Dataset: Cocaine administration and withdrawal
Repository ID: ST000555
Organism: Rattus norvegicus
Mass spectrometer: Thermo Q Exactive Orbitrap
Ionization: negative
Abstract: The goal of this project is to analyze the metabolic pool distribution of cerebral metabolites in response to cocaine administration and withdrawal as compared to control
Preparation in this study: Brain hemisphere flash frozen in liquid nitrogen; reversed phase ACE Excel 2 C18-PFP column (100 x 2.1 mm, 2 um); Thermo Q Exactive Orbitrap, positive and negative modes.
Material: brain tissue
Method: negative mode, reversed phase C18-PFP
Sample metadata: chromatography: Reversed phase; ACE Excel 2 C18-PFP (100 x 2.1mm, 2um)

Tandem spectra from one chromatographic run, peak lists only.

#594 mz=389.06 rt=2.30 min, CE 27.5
194.00 [100.0]

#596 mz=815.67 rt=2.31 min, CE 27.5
426.27 [3.9]
446.25 [3.7]
544.32 [2.5]
685.64 [2.4]
763.15 [2.3]
766.83 [2.3]
775.69 [11.6]
776.54 [2.2]
784.73 [100.0]
785.46 [15.3]
788.78 [12.9]
791.68 [3.4]
792.53 [2.0]
793.72 [24.2]
794.63 [3.0]
797.64 [82.0]
798.53 [16.1]
806.58 [49.7]

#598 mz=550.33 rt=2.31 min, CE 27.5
233.17 [4.1]
259.16 [4.3]
316.15 [23.4]
317.17 [3.2]
334.14 [7.5]
364.08 [5.6]
365.21 [2.6]
385.33 [2.8]
445.20 [17.1]
446.34 [3.8]
463.16 [4.1]
475.35 [10.2]
476.39 [4.2]
502.36 [4.0]
520.26 [100.0]
521.43 [21.0]
532.32 [47.7]
533.24 [14.3]

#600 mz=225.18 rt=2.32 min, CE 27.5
81.00 [15.3]
82.97 [100.0]
84.09 [2.8]
124.99 [9.2]
143.10 [24.3]
144.03 [2.9]
181.03 [4.3]
191.94 [5.0]
204.50 [2.0]
207.07 [48.9]
208.30 [5.1]
209.16 [31.5]

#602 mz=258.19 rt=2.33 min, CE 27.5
73.86 [3.1]
145.03 [6.4]
170.16 [5.0]
178.03 [4.7]
199.11 [100.0]
200.03 [4.2]
212.16 [2.7]
214.09 [3.6]
239.04 [3.3]
240.06 [14.4]

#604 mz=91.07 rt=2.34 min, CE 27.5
59.03 [6.7]
70.95 [8.0]
88.92 [3.5]
90.92 [100.0]

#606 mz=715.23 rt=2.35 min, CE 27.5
554.39 [3.0]
631.97 [5.5]
632.91 [2.9]
644.97 [6.5]
645.78 [2.6]
654.11 [38.7]
654.96 [8.8]
670.47 [3.8]
671.33 [12.3]
672.28 [3.5]
683.93 [18.2]
684.66 [30.2]
691.64 [3.8]
696.21 [3.6]
697.09 [48.1]
698.01 [9.1]
706.05 [100.0]
707.03 [3.2]

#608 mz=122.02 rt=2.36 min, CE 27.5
76.97 [0.7]
77.94 [9.7]
121.96 [100.0]

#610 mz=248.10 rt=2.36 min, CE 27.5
133.98 [42.7]
203.93 [100.0]

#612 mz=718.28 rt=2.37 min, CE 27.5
575.87 [2.3]
585.05 [15.2]
598.02 [6.4]
606.97 [100.0]
607.94 [7.3]
678.50 [3.9]
687.37 [26.2]
688.03 [26.0]
688.84 [2.1]
694.66 [25.7]
695.56 [6.3]
696.45 [2.8]
699.28 [5.8]
700.54 [34.2]
701.46 [7.8]
709.31 [69.7]
709.95 [20.2]

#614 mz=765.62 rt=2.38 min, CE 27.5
554.34 [3.2]
632.07 [19.1]
632.96 [6.1]
645.14 [7.4]
645.90 [2.6]
654.10 [100.0]
654.98 [11.7]
719.59 [3.0]
725.22 [2.4]
726.30 [3.4]
734.60 [55.7]
735.45 [7.6]
741.59 [25.2]
742.46 [2.9]
743.68 [4.1]
747.38 [35.0]
748.12 [20.5]
756.42 [58.5]

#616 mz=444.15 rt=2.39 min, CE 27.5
190.04 [3.7]
192.03 [19.8]
207.06 [10.2]
235.91 [2.2]
383.17 [33.3]
400.14 [100.0]
427.10 [60.7]

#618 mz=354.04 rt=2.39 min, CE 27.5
192.05 [100.0]

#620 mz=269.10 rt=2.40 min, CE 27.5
112.89 [3.8]
128.99 [2.5]
130.92 [47.5]
176.06 [3.8]
181.07 [6.6]
193.99 [9.4]
207.08 [11.3]
225.02 [34.6]
226.01 [2.4]
241.18 [2.9]
251.05 [100.0]
252.03 [6.3]
255.03 [35.3]

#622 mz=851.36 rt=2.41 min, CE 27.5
272.14 [5.2]
426.40 [4.9]
499.27 [22.9]
579.20 [4.9]
719.02 [4.2]
741.14 [21.6]
742.02 [4.2]
750.08 [10.6]
811.14 [8.0]
820.25 [100.0]
821.00 [28.6]
827.76 [3.8]
828.90 [10.6]
829.58 [19.0]
832.92 [48.8]
833.54 [35.3]
834.17 [17.5]
842.13 [48.1]

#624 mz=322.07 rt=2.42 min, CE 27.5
159.92 [100.0]
161.04 [6.8]

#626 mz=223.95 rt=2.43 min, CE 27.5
192.04 [100.0]

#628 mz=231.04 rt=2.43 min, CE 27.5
73.92 [71.4]
155.89 [100.0]
187.08 [6.7]
187.98 [2.4]

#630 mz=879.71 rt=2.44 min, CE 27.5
446.19 [4.7]
554.45 [5.4]
749.65 [2.7]
831.14 [2.5]
839.83 [12.9]
840.63 [2.2]
848.67 [100.0]
849.52 [21.5]
852.60 [11.7]
853.47 [2.9]
855.75 [6.6]
857.76 [24.8]
858.54 [3.5]
861.73 [83.9]
862.62 [15.6]
864.80 [2.3]
870.59 [23.9]

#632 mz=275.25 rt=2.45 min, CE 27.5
109.02 [11.2]
127.04 [100.0]
128.01 [6.0]
146.92 [12.9]
164.01 [2.6]
231.14 [21.4]
231.98 [2.5]
256.87 [2.6]

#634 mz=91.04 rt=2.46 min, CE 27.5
58.91 [4.1]
70.86 [9.0]
88.87 [4.6]
90.99 [100.0]

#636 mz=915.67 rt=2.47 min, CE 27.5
760.48 [3.2]
774.07 [6.4]
781.74 [7.2]
794.79 [11.6]
795.60 [22.2]
796.43 [9.9]
803.98 [100.0]
804.89 [46.3]
805.55 [19.3]
845.86 [4.5]
855.38 [3.5]
864.61 [4.3]
865.70 [3.0]
869.63 [4.4]
893.60 [2.9]
896.24 [3.3]
897.17 [3.2]
897.92 [2.9]

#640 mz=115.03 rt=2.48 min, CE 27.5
70.92 [1.3]
96.95 [1.8]
114.95 [100.0]

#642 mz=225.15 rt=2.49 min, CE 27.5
80.99 [13.1]
82.96 [100.0]
84.08 [3.8]
125.05 [8.4]
142.99 [20.2]
181.12 [3.6]
191.96 [24.6]
206.55 [2.2]
207.19 [47.5]
208.21 [5.1]
209.03 [16.6]
225.14 [2.1]

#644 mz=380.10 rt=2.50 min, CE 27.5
363.10 [100.0]
364.19 [5.4]

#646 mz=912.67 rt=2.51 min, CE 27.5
792.67 [25.4]
793.62 [5.5]
801.36 [85.3]
802.05 [100.0]
893.50 [2.2]
894.77 [4.0]
895.93 [2.1]

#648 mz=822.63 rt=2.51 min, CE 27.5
426.38 [3.9]
446.13 [5.1]
748.01 [3.0]
760.63 [2.7]
773.57 [3.0]
782.72 [12.3]
791.62 [100.0]
792.49 [14.6]
795.35 [3.6]
796.11 [9.4]
798.95 [4.5]
799.86 [3.6]
800.74 [24.7]
801.57 [5.2]
804.72 [79.1]
805.50 [15.5]
813.40 [31.0]
814.01 [8.2]

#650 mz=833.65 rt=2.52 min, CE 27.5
446.29 [4.5]
720.75 [5.9]
771.57 [4.6]
780.71 [6.2]
781.46 [3.2]
789.64 [6.2]
790.38 [4.6]
793.65 [9.9]
802.68 [100.0]
803.55 [33.7]
807.37 [3.8]
809.87 [3.4]
811.69 [69.7]
812.52 [14.9]
814.31 [5.0]
815.35 [19.7]
816.07 [43.8]
824.55 [20.7]

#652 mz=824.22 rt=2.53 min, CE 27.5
783.19 [2.8]
791.81 [34.3]
792.76 [12.9]
795.77 [2.4]
796.59 [2.2]
800.84 [15.7]
801.67 [4.2]
804.86 [33.1]
805.67 [12.5]
813.67 [100.0]
814.60 [14.4]

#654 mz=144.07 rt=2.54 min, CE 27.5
125.02 [0.7]
143.93 [100.0]

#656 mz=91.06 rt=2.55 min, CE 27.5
58.99 [4.7]
71.01 [10.4]
88.93 [3.4]
91.04 [100.0]

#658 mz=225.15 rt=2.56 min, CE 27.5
80.98 [20.1]
82.93 [100.0]
84.06 [4.2]
124.95 [9.4]
143.05 [23.6]
182.12 [2.3]
192.04 [11.9]
207.07 [49.4]
208.33 [3.8]
209.09 [15.7]

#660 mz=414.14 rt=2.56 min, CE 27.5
190.06 [13.9]
192.11 [2.7]
250.97 [2.2]
294.09 [2.5]
311.15 [2.2]
334.31 [3.4]
337.94 [3.7]
341.16 [42.3]
342.26 [4.2]
352.40 [6.0]
353.15 [24.7]
354.25 [4.6]
355.26 [8.0]
370.27 [4.9]
379.14 [2.3]
396.08 [20.1]
397.05 [100.0]
398.06 [7.7]

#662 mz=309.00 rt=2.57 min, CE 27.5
265.05 [100.0]

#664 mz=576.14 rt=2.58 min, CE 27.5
309.05 [2.8]
354.17 [3.5]
355.12 [3.5]
414.26 [5.4]
497.23 [6.2]
500.19 [2.2]
517.28 [3.2]
531.57 [3.0]
557.37 [3.9]
559.10 [100.0]
560.21 [4.3]

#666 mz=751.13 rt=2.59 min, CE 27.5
377.10 [8.6]
407.31 [14.7]
474.22 [10.2]
504.22 [53.3]
505.25 [17.0]
660.02 [7.5]
706.11 [7.0]
711.31 [7.4]
719.99 [49.7]
720.92 [8.9]
726.78 [12.9]
727.49 [7.9]
729.14 [24.4]
733.19 [100.0]
734.08 [21.3]
735.79 [7.6]
741.92 [82.1]
742.92 [9.6]

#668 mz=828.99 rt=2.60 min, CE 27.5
353.22 [5.7]
397.18 [7.7]
414.14 [100.0]

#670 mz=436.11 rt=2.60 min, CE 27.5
341.21 [7.5]
360.04 [5.7]
377.15 [5.0]
419.14 [100.0]
420.17 [23.3]

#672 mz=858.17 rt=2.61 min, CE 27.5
426.30 [4.7]
517.30 [5.5]
726.09 [2.7]
726.86 [2.5]
747.78 [13.8]
748.67 [15.0]
757.12 [7.3]
814.31 [2.7]
818.13 [11.8]
827.25 [100.0]
828.07 [18.8]
831.36 [4.2]
834.20 [3.7]
836.22 [38.9]
837.06 [4.7]
840.16 [81.9]
840.97 [12.0]
849.13 [27.6]

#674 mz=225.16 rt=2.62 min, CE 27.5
80.90 [14.6]
82.98 [100.0]
124.97 [6.2]
142.99 [21.7]
181.10 [3.0]
192.06 [5.6]
207.11 [49.2]
208.10 [3.0]
209.12 [10.1]

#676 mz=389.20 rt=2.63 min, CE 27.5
194.96 [4.3]
230.07 [3.0]
231.08 [2.8]
233.11 [3.1]
245.06 [6.9]
248.07 [7.8]
263.07 [34.8]
264.13 [5.7]
289.08 [14.6]
290.19 [2.3]
292.18 [3.6]
307.12 [100.0]
308.11 [17.9]
309.09 [4.3]

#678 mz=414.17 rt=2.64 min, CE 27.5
190.05 [19.8]
192.02 [3.3]
282.12 [2.6]
293.12 [3.1]
294.21 [5.1]
311.14 [2.8]
329.22 [2.5]
334.14 [4.2]
338.21 [7.0]
341.13 [53.9]
342.20 [5.0]
353.10 [33.5]
354.13 [5.2]
355.25 [19.9]
370.10 [3.2]
396.04 [20.9]
397.12 [100.0]
398.21 [6.6]

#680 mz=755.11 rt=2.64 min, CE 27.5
696.15 [3.0]
710.82 [10.7]
711.43 [7.8]
718.15 [9.2]
718.96 [2.8]
724.14 [4.6]
733.08 [100.0]
734.00 [20.6]
739.90 [20.7]
740.58 [11.4]
746.01 [2.8]

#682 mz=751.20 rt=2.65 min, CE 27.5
377.37 [13.9]
407.18 [21.6]
474.40 [13.7]
504.08 [64.1]
505.25 [26.0]
578.83 [10.7]
719.73 [29.3]
720.57 [48.3]
726.87 [14.4]
727.61 [14.6]
728.74 [15.4]
729.82 [24.3]
732.70 [43.5]
733.48 [55.6]
734.30 [9.5]
737.18 [19.0]
741.75 [100.0]
742.39 [25.6]

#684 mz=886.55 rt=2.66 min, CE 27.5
446.33 [4.3]
554.44 [5.8]
756.67 [2.2]
833.74 [3.4]
837.70 [4.2]
846.47 [6.3]
847.25 [8.2]
855.78 [100.0]
856.55 [13.4]
859.72 [9.0]
862.71 [4.9]
864.50 [10.3]
865.24 [11.2]
868.72 [81.2]
869.55 [13.5]
877.47 [11.4]

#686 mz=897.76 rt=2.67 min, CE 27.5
446.32 [5.8]
554.36 [2.8]
786.12 [2.2]
787.29 [2.2]
844.90 [9.0]
845.61 [4.7]
854.02 [5.0]
857.67 [8.4]
858.51 [2.8]
866.74 [100.0]
867.60 [44.2]
874.12 [4.1]
875.67 [69.8]
876.79 [19.4]
879.64 [30.3]
880.75 [8.8]
888.51 [10.6]
889.15 [3.2]

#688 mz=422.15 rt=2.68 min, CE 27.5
334.06 [5.6]
378.05 [30.1]
379.16 [2.9]
404.98 [100.0]
406.02 [7.1]

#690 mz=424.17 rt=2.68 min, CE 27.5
379.01 [11.9]
380.18 [3.0]
406.03 [34.7]
407.16 [100.0]
408.17 [6.9]

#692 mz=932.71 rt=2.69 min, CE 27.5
680.51 [4.0]
740.88 [7.1]
741.57 [4.0]
749.83 [3.3]
858.10 [2.3]
880.14 [3.3]
887.17 [2.7]
892.27 [3.5]
893.23 [8.7]
901.77 [100.0]
902.62 [29.6]
908.53 [2.6]
909.40 [3.6]
910.38 [9.8]
911.27 [12.2]
914.70 [50.9]
915.61 [17.7]
923.63 [12.2]

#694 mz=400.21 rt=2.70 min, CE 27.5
189.99 [10.2]
192.02 [42.5]
207.02 [16.6]
382.05 [8.4]
383.15 [100.0]

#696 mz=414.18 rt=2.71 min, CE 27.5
175.98 [2.8]
282.17 [2.9]
338.03 [36.9]
341.13 [4.1]
353.12 [2.2]
355.09 [100.0]
356.12 [3.5]
396.06 [7.1]
397.05 [10.7]

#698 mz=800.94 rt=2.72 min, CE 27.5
383.18 [10.9]
400.15 [100.0]

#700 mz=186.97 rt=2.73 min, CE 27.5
79.93 [28.0]
80.82 [26.1]
106.96 [50.1]
108.00 [2.4]
124.98 [1.9]
142.57 [1.1]
143.22 [1.0]
169.10 [1.3]
186.96 [100.0]

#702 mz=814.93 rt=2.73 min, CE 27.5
282.08 [3.5]
293.99 [7.2]
338.05 [28.7]
355.15 [10.2]
383.27 [13.9]
400.20 [99.6]
414.02 [100.0]
703.32 [2.1]
795.64 [2.5]
797.55 [6.5]

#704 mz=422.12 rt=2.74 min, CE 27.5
334.08 [3.1]
378.05 [17.0]
405.06 [100.0]
406.12 [8.2]

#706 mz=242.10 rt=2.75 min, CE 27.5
183.12 [2.4]
200.09 [100.0]
201.17 [4.0]

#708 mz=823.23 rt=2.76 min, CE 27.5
383.19 [8.2]
400.24 [75.4]
405.08 [30.6]
422.17 [92.8]
789.21 [28.1]
806.21 [100.0]
807.18 [2.2]

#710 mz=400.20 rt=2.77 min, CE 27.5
146.06 [2.1]
190.05 [20.0]
191.97 [100.0]
206.96 [43.2]
383.08 [76.4]

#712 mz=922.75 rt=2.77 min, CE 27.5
517.47 [4.3]
520.26 [7.4]
554.28 [5.9]
790.43 [4.8]
811.84 [13.7]
812.65 [10.4]
821.18 [11.7]
823.21 [18.9]
824.13 [10.9]
825.27 [6.2]
882.11 [5.6]
891.26 [100.0]
892.11 [30.0]
900.22 [20.5]
901.26 [12.9]
904.23 [76.8]
905.28 [33.3]
913.11 [36.1]

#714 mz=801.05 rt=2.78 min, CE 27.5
383.18 [9.2]
400.14 [100.0]
422.17 [2.4]
710.13 [5.3]
740.74 [2.2]
755.94 [3.7]
782.07 [4.5]
783.13 [2.7]
784.19 [7.0]
790.64 [3.2]
791.85 [2.2]
